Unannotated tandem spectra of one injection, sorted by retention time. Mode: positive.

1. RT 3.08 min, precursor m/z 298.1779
83.0830 ... 70.7,
84.0857 ... 18.2,
124.0734 ... 48.3,
125.0826 ... 37.3,
126.0877 ... 100.0,
127.0769 ... 19.8,
180.1003 ... 20.2,
211.1250 ... 17.9,
270.1269 ... 24.3,
298.1768 ... 31.2

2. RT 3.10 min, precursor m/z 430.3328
128.0705 ... 17.0,
180.0939 ... 25.4,
205.0903 ... 17.6,
207.8136 ... 18.8,
232.1157 ... 11.9,
303.1672 ... 30.2,
394.1257 ... 12.5,
408.1095 ... 11.3,
428.2285 ... 13.4,
430.3336 ... 100.0

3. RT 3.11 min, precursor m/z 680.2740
206.1168 ... 23.5,
208.1316 ... 28.9,
278.1211 ... 12.3,
322.1118 ... 22.4,
329.1857 ... 12.0,
331.2019 ... 100.0,
332.2059 ... 23.8,
337.1072 ... 12.2,
365.1365 ... 27.0,
555.1926 ... 9.6

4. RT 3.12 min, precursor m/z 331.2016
124.0728 ... 6.4,
148.1066 ... 7.7,
149.0571 ... 100.0,
150.0632 ... 8.9,
192.1029 ... 5.5,
206.1167 ... 33.4,
207.1244 ... 17.4,
208.1327 ... 39.0,
209.1362 ... 12.6,
331.2020 ... 36.2

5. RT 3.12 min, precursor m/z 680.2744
206.1163 ... 27.7,
208.1331 ... 28.3,
278.1203 ... 7.1,
322.1129 ... 18.3,
329.1860 ... 14.1,
331.2024 ... 100.0,
332.2057 ... 25.8,
333.2134 ... 8.7,
337.1067 ... 12.3,
365.1351 ... 22.5

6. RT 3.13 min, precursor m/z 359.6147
136.0682 ... 11.6,
163.0757 ... 100.0,
206.1182 ... 15.6,
207.0727 ... 8.5,
208.1357 ... 12.3,
214.9284 ... 8.5,
240.0960 ... 8.7,
283.0837 ... 10.1,
309.8237 ... 9.2,
325.0249 ... 10.4

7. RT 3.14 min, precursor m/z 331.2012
105.0276 ... 4.6,
124.0748 ... 5.6,
148.1102 ... 7.1,
149.0581 ... 100.0,
150.0593 ... 8.9,
192.1004 ... 5.9,
206.1162 ... 29.9,
207.1241 ... 16.2,
208.1319 ... 45.5,
331.2008 ... 26.1

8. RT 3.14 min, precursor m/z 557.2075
180.0994 ... 9.7,
208.1328 ... 100.0,
209.1351 ... 6.4,
280.1416 ... 13.0,
303.1793 ... 8.4,
324.1275 ... 13.8,
337.1006 ... 8.1,
346.1199 ... 6.9,
387.1640 ... 7.2,
555.3207 ... 6.8

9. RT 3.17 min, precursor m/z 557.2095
180.1051 ... 3.1,
208.1338 ... 100.0,
209.1349 ... 11.2,
246.1500 ... 3.7,
280.1372 ... 4.1,
303.1765 ... 4.0,
324.1257 ... 32.1,
325.1288 ... 5.0,
346.1259 ... 6.1

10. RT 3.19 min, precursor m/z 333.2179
149.0571 ... 100.0,
150.0597 ... 10.6,
208.1351 ... 20.9,
209.1344 ... 4.0,
333.2133 ... 5.8

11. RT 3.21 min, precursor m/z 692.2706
180.0992 ... 43.8,
181.1039 ... 6.5,
297.1177 ... 3.0,
303.1709 ... 100.0,
304.1790 ... 14.8,
305.1777 ... 3.0,
334.1551 ... 3.4,
365.1365 ... 3.3,
690.3400 ... 3.8,
692.2703 ... 3.3

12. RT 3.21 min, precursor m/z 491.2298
124.0702 ... 7.1,
250.1231 ... 6.9,
303.1683 ... 7.7,
337.1123 ... 9.9,
366.1473 ... 100.0,
367.1561 ... 17.3,
440.5155 ... 9.5,
473.2378 ... 7.9,
488.2059 ... 7.5,
488.2509 ... 10.3

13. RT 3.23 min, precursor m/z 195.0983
110.0907 ... 8.5,
115.9781 ... 4.9,
170.1623 ... 4.6,
172.9772 ... 5.9,
182.0911 ... 9.2,
191.0790 ... 7.7,
193.0800 ... 4.9,
195.1007 ... 100.0

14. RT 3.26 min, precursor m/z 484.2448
180.1028 ... 34.7,
194.0817 ... 8.5,
300.1491 ... 8.3,
337.1008 ... 9.1,
337.1409 ... 8.7,
359.1650 ... 100.0,
360.1651 ... 50.5,
407.2325 ... 10.7,
440.1165 ... 8.7,
481.2805 ... 8.9

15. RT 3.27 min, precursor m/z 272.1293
89.0226 ... 8.2,
105.0392 ... 9.3,
169.0701 ... 8.2,
199.0966 ... 13.2,
205.0087 ... 8.2,
231.1049 ... 9.3,
232.1169 ... 9.3,
238.1519 ... 8.5,
241.1312 ... 15.2,
272.1254 ... 100.0

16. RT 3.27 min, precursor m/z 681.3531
208.1308 ... 30.2,
291.1688 ... 21.5,
301.1558 ... 19.3,
331.1995 ... 29.8,
333.2187 ... 41.5,
337.1044 ... 44.7,
365.1357 ... 100.0,
366.1401 ... 25.3,
389.1744 ... 35.8,
391.1873 ... 17.4

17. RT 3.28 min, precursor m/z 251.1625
120.0697 ... 6.5,
183.0799 ... 6.7,
191.1018 ... 5.4,
196.0543 ... 7.0,
205.0831 ... 5.4,
208.1309 ... 5.1,
209.0636 ... 4.3,
219.0580 ... 8.6,
235.1608 ... 4.9,
251.1609 ... 100.0

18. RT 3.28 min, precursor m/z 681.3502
192.1006 ... 16.6,
266.1019 ... 13.3,
291.1754 ... 10.4,
319.1996 ... 8.9,
331.2013 ... 25.7,
332.2049 ... 9.5,
337.1013 ... 65.7,
365.1360 ... 100.0,
366.1396 ... 21.0,
389.1685 ... 18.9

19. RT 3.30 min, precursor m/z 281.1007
109.0975 ... 12.0,
148.1049 ... 7.6,
168.1293 ... 9.3,
189.0646 ... 7.9,
210.0438 ... 7.9,
236.1159 ... 8.2,
256.1153 ... 12.3,
264.1601 ... 9.0,
265.1634 ... 10.4,
281.1020 ... 100.0

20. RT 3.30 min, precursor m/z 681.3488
192.1008 ... 32.0,
266.1016 ... 43.7,
291.1719 ... 24.1,
303.1702 ... 36.2,
331.1994 ... 24.7,
337.1074 ... 43.0,
365.1382 ... 100.0,
366.1379 ... 37.7,
389.1693 ... 69.2,
391.1853 ... 40.1

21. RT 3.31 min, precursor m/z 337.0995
123.1128 ... 27.2,
137.0685 ... 33.1,
179.1167 ... 100.0,
180.1082 ... 24.3,
207.1105 ... 63.9,
302.1163 ... 24.3,
335.1843 ... 67.6

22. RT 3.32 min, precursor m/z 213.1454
106.0396 ... 8.4,
121.0998 ... 6.5,
136.1190 ... 12.8,
144.9962 ... 7.1,
147.9610 ... 5.7,
150.0561 ... 6.5,
176.0418 ... 6.8,
176.1475 ... 8.2,
209.1201 ... 7.1,
213.1464 ... 100.0

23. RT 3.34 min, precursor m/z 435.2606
116.0674 ... 10.4,
125.0914 ... 5.4,
207.1112 ... 100.0,
208.1196 ... 12.9,
229.1550 ... 53.2,
245.0878 ... 5.2,
320.1965 ... 16.8,
432.7077 ... 5.9,
433.2645 ... 7.7,
435.2627 ... 24.7

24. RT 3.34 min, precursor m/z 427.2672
325.1459 ... 5.4,
337.2534 ... 4.3,
354.0970 ... 3.8,
355.2658 ... 16.7,
372.2595 ... 12.5,
390.2603 ... 4.5,
397.1865 ... 3.8,
425.2444 ... 5.2,
425.2823 ... 4.2,
427.2692 ... 100.0

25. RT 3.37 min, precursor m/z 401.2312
148.1108 ... 22.9,
166.0843 ... 76.5,
180.1005 ... 100.0,
209.1264 ... 27.0,
276.1479 ... 67.6,
291.1716 ... 33.5,
303.1708 ... 85.0,
304.1751 ... 20.8,
374.2111 ... 36.0,
387.2161 ... 62.9

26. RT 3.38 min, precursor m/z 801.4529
180.0998 ... 23.4,
291.1712 ... 12.6,
303.1712 ... 58.5,
387.2171 ... 24.9,
499.2893 ... 68.1,
500.2970 ... 16.0,
511.2915 ... 100.0,
512.2983 ... 35.7,
676.3735 ... 14.1,
801.4535 ... 37.7

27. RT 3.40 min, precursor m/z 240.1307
105.0297 ... 20.1,
163.0738 ... 100.0,
164.0771 ... 10.8

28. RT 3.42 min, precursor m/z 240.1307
105.0302 ... 17.4,
117.0878 ... 12.2,
163.0737 ... 100.0,
164.0773 ... 8.7

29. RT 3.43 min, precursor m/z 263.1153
261.1098 ... 100.0,
263.1161 ... 24.3

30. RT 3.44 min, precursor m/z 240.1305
105.0308 ... 22.2,
117.0883 ... 13.8,
163.0739 ... 100.0,
164.0776 ... 9.7

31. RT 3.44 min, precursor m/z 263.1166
261.1089 ... 100.0,
263.1157 ... 27.1

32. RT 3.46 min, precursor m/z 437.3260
287.1475 ... 9.8,
323.9253 ... 10.5,
347.2766 ... 15.6,
383.3052 ... 14.4,
401.3066 ... 18.6,
402.3111 ... 9.8,
435.1631 ... 100.0,
435.2361 ... 19.8,
435.2697 ... 36.4,
435.3127 ... 11.7

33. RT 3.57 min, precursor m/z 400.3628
86.9057 ... 12.7,
133.9680 ... 20.4,
163.0695 ... 13.3,
166.0919 ... 14.8,
185.0818 ... 8.9,
257.1002 ... 13.3,
338.6795 ... 8.9,
377.0043 ... 17.0,
398.1814 ... 11.1,
400.3587 ... 100.0

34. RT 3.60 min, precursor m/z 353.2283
121.1014 ... 10.3,
176.9840 ... 6.7,
202.1246 ... 9.1,
247.1382 ... 8.6,
272.0801 ... 6.2,
300.1426 ... 7.9,
351.1607 ... 7.9,
351.2185 ... 16.7,
351.6878 ... 6.5,
353.2297 ... 100.0

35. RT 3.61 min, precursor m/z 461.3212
213.1640 ... 10.1,
233.0661 ... 12.8,
405.2652 ... 10.4,
409.2725 ... 18.7,
414.6543 ... 11.3,
416.1876 ... 15.3,
443.2851 ... 12.2,
459.2428 ... 12.2,
459.2744 ... 16.2,
461.3275 ... 100.0

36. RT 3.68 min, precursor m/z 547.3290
180.1025 ... 11.4,
233.0822 ... 12.9,
257.1611 ... 13.4,
303.1710 ... 37.3,
304.1760 ... 7.5,
337.1017 ... 100.0,
422.2477 ... 8.4,
545.2933 ... 7.5,
545.3431 ... 12.3,
547.3347 ... 13.8

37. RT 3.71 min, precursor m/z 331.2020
143.1077 ... 3.9,
149.0575 ... 100.0,
150.0562 ... 11.3,
194.1118 ... 3.1,
208.1296 ... 5.4,
271.1775 ... 6.8,
277.2178 ... 5.9,
331.2063 ... 22.8

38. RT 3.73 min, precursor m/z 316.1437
105.0154 ... 3.4,
149.0576 ... 100.0,
150.0589 ... 11.7,
180.1003 ... 11.5,
240.0505 ... 3.2

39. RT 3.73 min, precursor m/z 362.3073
105.0290 ... 13.4,
109.0738 ... 14.9,
163.0750 ... 79.7,
179.0012 ... 12.6,
180.1185 ... 21.8,
243.1020 ... 13.8,
258.0576 ... 12.3,
270.0558 ... 11.9,
270.2399 ... 24.1,
362.3057 ... 100.0

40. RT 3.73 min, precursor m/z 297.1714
124.0630 ... 15.8,
126.0875 ... 33.1,
154.0744 ... 40.8,
166.0840 ... 100.0,
167.0887 ... 18.7,
180.0992 ... 93.0,
235.1331 ... 53.9,
278.2100 ... 16.2,
279.2353 ... 19.0,
281.2490 ... 13.0

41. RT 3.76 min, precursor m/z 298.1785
124.0718 ... 14.1,
126.0873 ... 23.0,
154.0728 ... 12.0,
166.0847 ... 74.4,
168.0993 ... 42.2,
180.1005 ... 100.0,
181.1034 ... 10.3,
235.1256 ... 16.2,
236.1352 ... 13.1,
293.1854 ... 11.5

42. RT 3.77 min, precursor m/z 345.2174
105.0305 ... 14.2,
163.0751 ... 44.2,
180.1018 ... 58.6,
284.2043 ... 12.9,
285.1950 ... 32.9,
303.1668 ... 22.2,
305.1891 ... 13.8,
319.1107 ... 20.2,
343.1739 ... 12.4,
345.2185 ... 100.0

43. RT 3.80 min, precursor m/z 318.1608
105.0494 ... 11.1,
137.0582 ... 34.6,
149.0592 ... 54.7,
150.0629 ... 41.5,
180.1006 ... 100.0,
181.1072 ... 12.5,
240.0585 ... 13.5,
242.0678 ... 23.2,
299.1678 ... 19.0,
303.1689 ... 11.8

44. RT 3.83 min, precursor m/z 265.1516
125.0808 ... 17.0,
159.1149 ... 23.2,
213.0350 ... 19.6,
214.0983 ... 23.2,
220.1829 ... 20.1,
223.1128 ... 35.1,
234.1246 ... 16.0,
249.1889 ... 16.5,
253.1263 ... 100.0,
254.1413 ... 25.3

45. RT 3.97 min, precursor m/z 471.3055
306.1800 ... 7.5,
411.2538 ... 8.4,
427.2530 ... 11.8,
445.2334 ... 21.4,
446.2238 ... 8.0,
459.2433 ... 6.6,
463.2399 ... 6.2,
465.2575 ... 6.6,
469.2111 ... 8.6,
471.3069 ... 100.0

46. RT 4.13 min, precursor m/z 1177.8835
339.2681 ... 4.5,
357.2794 ... 100.0,
358.2827 ... 26.4,
375.2899 ... 27.7,
376.2938 ... 6.6,
393.2989 ... 4.0,
767.5826 ... 7.1,
785.5920 ... 97.8,
786.5958 ... 49.4,
787.5994 ... 14.1

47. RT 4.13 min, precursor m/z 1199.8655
415.2824 ... 100.0,
416.2855 ... 26.9,
417.2901 ... 3.5,
433.2924 ... 20.6,
434.2973 ... 4.9,
807.5742 ... 77.2,
808.5777 ... 40.8,
809.5808 ... 10.5

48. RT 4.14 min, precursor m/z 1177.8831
357.2797 ... 96.5,
358.2833 ... 25.5,
375.2909 ... 26.8,
376.2922 ... 6.5,
767.5826 ... 6.9,
783.5754 ... 8.8,
784.5804 ... 6.1,
785.5918 ... 100.0,
786.5962 ... 51.0,
787.5992 ... 14.3

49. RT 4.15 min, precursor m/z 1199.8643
413.2666 ... 55.7,
414.2700 ... 15.8,
415.2813 ... 77.1,
416.2858 ... 17.7,
433.2924 ... 14.5,
805.5581 ... 20.5,
806.5594 ... 13.5,
807.5736 ... 100.0,
808.5770 ... 49.9,
809.5799 ... 13.0

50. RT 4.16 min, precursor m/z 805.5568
413.2670 ... 100.0,
414.2711 ... 28.6,
415.2800 ... 12.7

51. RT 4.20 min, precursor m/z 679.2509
337.1031 ... 37.6,
338.1029 ... 6.6,
365.1368 ... 100.0,
366.1398 ... 22.5,
677.4491 ... 4.5

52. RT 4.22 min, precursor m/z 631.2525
102.0629 ... 10.0,
123.0802 ... 8.5,
213.1259 ... 9.7,
269.1476 ... 8.5,
317.1380 ... 52.4,
318.1496 ... 8.7,
337.1064 ... 100.0,
338.1137 ... 12.5,
356.1215 ... 8.5,
631.2597 ... 26.4

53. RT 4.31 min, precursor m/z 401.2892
109.1034 ... 6.7,
151.9806 ... 7.1,
356.9955 ... 15.8,
366.9989 ... 13.8,
376.9968 ... 12.5,
378.0043 ... 10.8,
399.0646 ... 8.4,
399.2573 ... 7.1,
399.3191 ... 15.0,
401.2899 ... 100.0

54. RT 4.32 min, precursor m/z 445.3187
149.0584 ... 8.1,
149.1314 ... 4.8,
198.0157 ... 5.0,
233.0766 ... 9.3,
253.9340 ... 4.6,
296.1513 ... 4.8,
321.8193 ... 5.2,
331.0656 ... 5.2,
365.1365 ... 4.8,
445.3152 ... 100.0

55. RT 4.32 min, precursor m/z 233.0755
181.0388 ... 7.1,
211.9400 ... 5.5,
217.9907 ... 10.1,
233.0765 ... 100.0

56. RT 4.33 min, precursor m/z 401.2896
133.9688 ... 16.3,
149.0596 ... 6.6,
227.0866 ... 5.1,
311.2954 ... 10.8,
357.0042 ... 12.3,
367.0026 ... 17.5,
367.9933 ... 8.9,
376.9986 ... 11.4,
399.3120 ... 10.5,
401.2887 ... 100.0

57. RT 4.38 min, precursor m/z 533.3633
113.9604 ... 6.3,
295.2433 ... 6.9,
351.1700 ... 6.3,
407.1658 ... 6.3,
433.2146 ... 8.2,
488.0452 ... 11.7,
523.7785 ... 7.1,
531.3280 ... 7.6,
531.3734 ... 11.0,
533.3685 ... 100.0

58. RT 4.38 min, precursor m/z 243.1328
105.0503 ... 8.4,
142.9333 ... 8.9,
179.0005 ... 7.0,
190.9865 ... 8.9,
195.9857 ... 9.7,
197.0196 ... 4.5,
207.0725 ... 9.2,
209.1176 ... 5.3,
223.0625 ... 7.2,
243.1344 ... 100.0

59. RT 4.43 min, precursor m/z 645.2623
131.0616 ... 11.8,
187.0327 ... 8.8,
298.1695 ... 8.5,
331.1512 ... 44.6,
331.1885 ... 7.7,
332.1571 ... 10.7,
337.1054 ... 100.0,
338.1087 ... 18.5,
401.1803 ... 7.7,
601.4955 ... 8.3

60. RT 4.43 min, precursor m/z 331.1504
149.0564 ... 82.2,
181.0157 ... 4.9,
207.1409 ... 5.9,
269.1429 ... 5.1,
284.0302 ... 5.7,
307.2193 ... 7.4,
329.1864 ... 6.4,
329.2692 ... 5.3,
329.3447 ... 7.0,
331.1518 ... 100.0

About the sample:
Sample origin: Homo sapiens
Instrument: maXis
Study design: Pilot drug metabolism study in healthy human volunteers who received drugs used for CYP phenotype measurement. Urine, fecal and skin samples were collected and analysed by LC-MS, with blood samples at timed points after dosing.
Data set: DrugMetabolism
